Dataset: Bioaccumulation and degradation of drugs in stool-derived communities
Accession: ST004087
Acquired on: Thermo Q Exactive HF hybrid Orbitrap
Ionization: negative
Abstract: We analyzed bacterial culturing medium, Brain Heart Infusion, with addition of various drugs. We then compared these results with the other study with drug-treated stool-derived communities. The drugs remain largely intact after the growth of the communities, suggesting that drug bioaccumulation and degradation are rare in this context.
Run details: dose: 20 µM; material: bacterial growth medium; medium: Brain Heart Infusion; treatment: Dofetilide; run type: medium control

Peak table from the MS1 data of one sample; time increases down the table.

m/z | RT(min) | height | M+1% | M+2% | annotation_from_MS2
165.055 | 0.59 | 5.2e6 | 10 | - | 3-phenyllactic acid, C9H10O3 [M-H]-
218.049 | 0.59 | 2.2e6 | 10 | - | C8H12NO4S-
218.085 | 0.59 | 1.8e6 | 9 | 5 | C9H16NO3S-
110.957 | 0.60 | 3.3e6 | - | - |
129.055 | 0.60 | 2.9e6 | - | - |
112.985 | 0.61 | 1.3e7 | - | - |
161.045 | 0.61 | 3.0e6 | 8 | - |
110.975 | 0.61 | 2.2e6 | - | - |
259.109 | 0.61 | 3.5e6 | 14 | - |
61.987 | 0.61 | 1.8e6 | - | - |
382.199 | 0.61 | 1.6e6 | 19 | - |
172.097 | 0.62 | 1.7e7 | 9 | 1 | C8H14NO3-
103.039 | 0.62 | 1.1e7 | 5 | 1 | C4H7O3-
110.957 | 0.62 | 7.8e6 | - | - |
129.055 | 0.62 | 6.7e6 | - | - |
110.975 | 0.63 | 2.9e6 | - | - |
130.087 | 0.63 | 2.9e6 | - | - |
112.985 | 0.64 | 9.9e6 | - | - |
61.987 | 0.65 | 1.3e7 | - | - |
187.860 | 0.65 | 1.9e6 | - | - |
61.987 | 0.67 | 1.6e7 | - | - |
158.082 | 0.67 | 7.2e6 | - | - |
241.899 | 0.69 | 1.7e7 | - | - |
214.880 | 0.69 | 8.4e6 | 2 | 31 |
110.975 | 0.69 | 2.9e6 | - | - |
158.045 | 0.69 | 2.4e6 | 8 | - | C6H8NO4-
195.906 | 0.69 | 1.6e6 | - | - |
146.965 | 0.70 | 3.7e6 | - | - |
144.066 | 0.71 | 2.8e6 | - | - |
158.082 | 0.71 | 1.5e7 | - | - |
112.985 | 0.71 | 1.4e7 | - | - |
103.039 | 0.71 | 6.5e6 | 5 | - | C4H7O3-
61.987 | 0.72 | 2.1e7 | - | - |
89.023 | 0.72 | 2.1e7 | 5 | 1 |
129.055 | 0.72 | 7.9e6 | - | - |
130.050 | 0.72 | 2.9e6 | 9 | - |
89.023 | 0.73 | 3.1e7 | 3 | 1 |
130.050 | 0.73 | 5.4e6 | 5 | - |
206.082 | 0.73 | 4.5e6 | 12 | - | N-acetylphenylalanine, C11H13NO3 [M-H]-
68.995 | 0.73 | 1.6e6 | - | - |
193.090 | 0.74 | 3.5e6 | 9 | - |
217.052 | 0.74 | 2.1e6 | 9 | - |
184.061 | 0.74 | 1.8e6 | 10 | - | C8H10NO4-
172.061 | 0.75 | 1.7e6 | 7 | - | C7H10NO4-
129.055 | 0.75 | 1.2e7 | 7 | - |
131.034 | 0.75 | 2.3e6 | - | - | C5H7O4-
165.040 | 0.76 | 5.3e6 | 7 | - |
161.081 | 0.76 | 3.2e6 | 9 | - | C7H13O4-
202.108 | 0.76 | 3.2e6 | 10 | - | C9H16NO4-
247.063 | 0.76 | 3.1e6 | 12 | - |
101.024 | 0.76 | 2.9e6 | 5 | - |
227.013 | 0.78 | 3.8e6 | 7 | 5 | C8H7N2O4S-
312.193 | 0.78 | 2.5e6 | 17 | - |
131.034 | 0.78 | 1.7e7 | 5 | 1 | C5H7O4-
82.953 | 0.78 | 2.0e6 | - | - |
267.099 | 0.78 | 1.7e6 | 15 | - | C12H15N2O5-
174.077 | 0.78 | 1.6e6 | 9 | - | C7H12NO4-
230.013 | 0.80 | 5.9e6 | 8 | 4 |
147.065 | 0.80 | 4.8e6 | - | - | C6H11O4-
192.066 | 0.80 | 9.4e6 | 11 | - |
183.082 | 0.81 | 1.3e8 | 10 | - |
367.172 | 0.81 | 7.8e6 | 20 | 2 |
178.050 | 0.81 | 3.7e6 | 11 | - | C9H8NO3-
182.076 | 0.81 | 3.0e6 | - | - |
139.092 | 0.81 | 3.0e6 | 8 | - |
82.953 | 0.81 | 2.8e6 | - | - |
130.087 | 0.82 | 2.3e6 | - | - | C6H12NO2-
236.093 | 0.82 | 2.0e6 | 16 | - |
111.019 | 0.82 | 7.4e7 | 5 | 1 |
147.066 | 0.82 | 2.5e7 | 6 | - | C6H11O4-
126.001 | 0.82 | 3.9e6 | 5 | 7 | C5H4NOS-
188.092 | 0.82 | 2.0e6 | 11 | 9 |
144.066 | 0.83 | 9.2e6 | 8 | - |
169.991 | 0.83 | 5.1e6 | 7 | 4 | C6H4NO3S-
164.986 | 0.83 | 2.4e6 | - | - | C4H5O5S-
128.034 | 0.83 | 2.3e6 | - | - |
291.099 | 0.84 | 2.0e7 | 16 | 2 |
190.054 | 0.84 | 1.2e7 | 8 | 5 | N-acetyl-dl-methionine, C7H13NO3S [M-H]-
209.012 | 0.84 | 7.3e6 | - | - | C6H9O6S-
226.119 | 0.87 | 8.7e6 | 11 | 1 | C10H16N3O3-
342.088 | 0.87 | 7.1e6 | 14 | 4 | C12H16N5O5S-
91.003 | 0.89 | 3.6e6 | - | - |
89.023 | 0.89 | 8.1e6 | - | - |
287.089 | 0.89 | 3.1e6 | 13 | - |
281.124 | 0.90 | 3.3e6 | 13 | - |
241.119 | 0.91 | 5.6e7 | 12 | 1 | C11H17N2O4-
483.246 | 0.91 | 4.2e6 | 27 | - |
240.135 | 0.91 | 3.0e6 | 18 | - |
115.039 | 0.91 | 2.0e6 | - | - |
147.066 | 0.92 | 2.0e7 | - | - | C6H11O4-
244.082 | 0.92 | 2.3e6 | - | - |
191.073 | 0.92 | 2.2e6 | - | - |
117.018 | 0.93 | 2.1e7 | - | - |
206.996 | 0.94 | 2.7e7 | - | - | C6H7O6S-
91.028 | 0.94 | 2.4e6 | - | - |
325.150 | 0.94 | 1.8e6 | - | - |
189.057 | 0.94 | 3.0e7 | 6 | 1 |
188.061 | 0.94 | 7.0e6 | 5 | 26 |
187.041 | 0.94 | 4.8e6 | - | - |
144.029 | 0.94 | 4.8e6 | 6 | - |
243.968 | 0.94 | 4.2e6 | 10 | - |
136.991 | 0.94 | 2.5e6 | - | - | C3H5O4S-
100.039 | 0.94 | 2.3e6 | - | - |
118.022 | 0.95 | 9.7e6 | - | - |
130.086 | 0.95 | 5.4e6 | - | - |
89.023 | 0.96 | 3.5e8 | 4 | 1 |
147.066 | 0.96 | 2.9e7 | 7 | 1 | C6H11O4-
218.103 | 0.96 | 2.7e7 | 10 | - |
437.214 | 0.96 | 2.0e6 | 28 | - |
208.000 | 0.96 | 1.8e6 | - | - |
99.008 | 0.97 | 8.2e6 | - | - |
117.018 | 0.98 | 5.4e8 | 5 | 1 | C4H5O4-
336.130 | 0.98 | 3.9e6 | 18 | - |
91.003 | 0.98 | 3.7e6 | - | - |
73.029 | 0.99 | 1.9e7 | - | - |
112.985 | 0.99 | 1.3e7 | - | - |
116.035 | 0.99 | 3.9e6 | 12 | - |
128.034 | 0.99 | 2.6e6 | - | - |
117.018 | 1.00 | 6.3e8 | 5 | 1 | C4H5O4-
130.087 | 1.00 | 7.9e6 | - | - |
173.093 | 1.00 | 4.6e6 | 9 | - | C7H13N2O3-
257.028 | 1.00 | 2.9e6 | 8 | - |
291.120 | 1.00 | 2.2e6 | 17 | - |
89.024 | 1.00 | 1.3e8 | - | - |
118.022 | 1.00 | 2.8e7 | 2 | 2 |
99.008 | 1.00 | 1.3e7 | 4 | - |
288.965 | 1.00 | 2.2e6 | 11 | - |
176.038 | 1.00 | 2.1e6 | - | - |
73.029 | 1.02 | 1.5e7 | 4 | - |
117.026 | 1.03 | 2.4e6 | - | - |
91.003 | 1.03 | 3.6e6 | - | - |
99.008 | 1.04 | 7.5e6 | - | - |
117.043 | 1.04 | 6.8e6 | - | - |
89.023 | 1.05 | 7.5e7 | - | - |
122.024 | 1.05 | 6.3e6 | 8 | - |
275.104 | 1.06 | 3.5e6 | 14 | - | C14H15N2O4-
130.087 | 1.07 | 4.8e6 | - | - |
99.008 | 1.07 | 3.6e6 | - | - |
328.188 | 1.07 | 2.7e6 | - | - | C15H26N3O5-
238.021 | 1.07 | 1.6e6 | 9 | - | C7H12NO4S2-
225.088 | 1.08 | 6.0e7 | 11 | 1 | C10H13N2O4-
451.184 | 1.08 | 3.2e6 | 20 | - |
133.050 | 1.08 | 2.1e6 | 6 | - |
259.076 | 1.10 | 9.0e6 | 12 | - | C10H15N2O4S-
440.132 | 1.12 | 2.6e7 | 22 | 8 |
476.109 | 1.12 | 1.6e6 | 21 | 40 |
227.104 | 1.13 | 2.8e7 | 11 | 1 | C10H15N2O4-
89.024 | 1.14 | 3.6e7 | - | - |
91.003 | 1.14 | 3.6e6 | - | - |
212.056 | 1.15 | 1.8e6 | 11 | - | C9H10NO5-
103.003 | 1.15 | 1.8e6 | 4 | - |
188.056 | 1.16 | 1.8e6 | - | - | C7H10NO5-
291.099 | 1.20 | 2.2e6 | 20 | - |
89.024 | 1.21 | 1.9e7 | - | - |
274.120 | 1.24 | 3.6e6 | 15 | - |
130.087 | 1.25 | 2.0e6 | - | - |
520.058 | 1.26 | 2.2e6 | 23 | 103 |
133.050 | 1.26 | 4.1e6 | - | - |
164.071 | 1.27 | 2.8e6 | 10 | - | C9H10NO2-
207.077 | 1.27 | 2.2e6 | 11 | - |
145.061 | 1.27 | 2.1e6 | 5 | - |
102.055 | 1.27 | 1.6e6 | - | - |
204.087 | 1.28 | 2.2e6 | - | - | C8H14NO5-
130.050 | 1.31 | 2.6e7 | 6 | 1 |
88.040 | 1.31 | 3.9e6 | 3 | - |
340.188 | 1.31 | 2.2e6 | - | - | C16H26N3O5-
133.050 | 1.31 | 1.6e7 | - | - |
222.077 | 1.31 | 1.6e6 | - | - |
116.071 | 1.31 | 1.6e6 | - | - |
80.916 | 1.34 | 3.6e6 | - | - |
78.918 | 1.35 | 2.9e6 | - | - |
249.088 | 1.36 | 2.5e6 | 13 | - | C12H13N2O4-
130.087 | 1.36 | 1.7e6 | - | - | C6H12NO2-
258.098 | 1.36 | 2.2e6 | 14 | - | C11H16NO6-
116.071 | 1.37 | 4.4e6 | 6 | - |
295.094 | 1.37 | 2.7e6 | - | - | C13H15N2O6-
253.093 | 1.37 | 1.7e6 | - | - |
159.077 | 1.38 | 2.2e6 | 7 | - |
188.092 | 1.38 | 2.0e6 | 11 | - | C8H14NO4-
225.088 | 1.39 | 2.8e7 | 11 | 1 | C10H13N2O4-
261.088 | 1.39 | 6.1e6 | 14 | - |
133.050 | 1.42 | 5.2e7 | 6 | 1 |
130.087 | 1.42 | 1.9e6 | - | - | C6H12NO2-
156.066 | 1.43 | 2.8e7 | 8 | 1 |
112.985 | 1.44 | 9.8e6 | - | - |
161.045 | 1.44 | 2.4e6 | - | - | C6H9O5-
256.094 | 1.44 | 2.0e6 | - | - |
210.088 | 1.45 | 7.0e6 | - | - | C9H12N3O3-
184.061 | 1.47 | 1.8e6 | 9 | - | C8H10NO4-
212.056 | 1.50 | 4.5e6 | 10 | - | C9H10NO5-
197.056 | 1.50 | 2.6e6 | 9 | - | C8H9N2O4-
112.985 | 1.54 | 1.4e7 | - | - |
119.034 | 1.54 | 6.7e6 | - | - |
228.055 | 1.54 | 2.9e6 | - | - |
168.033 | 1.54 | 2.3e6 | 5 | 5 | C4H10NO4S-
87.008 | 1.57 | 6.0e6 | 4 | - |
134.046 | 1.60 | 5.8e7 | - | - | C5H5N5 [M-H]-
119.034 | 1.60 | 4.0e7 | 4 | 1 |
112.985 | 1.60 | 1.4e7 | 3 | - |
194.996 | 1.61 | 6.0e6 | 5 | 5 | C5H7O6S-
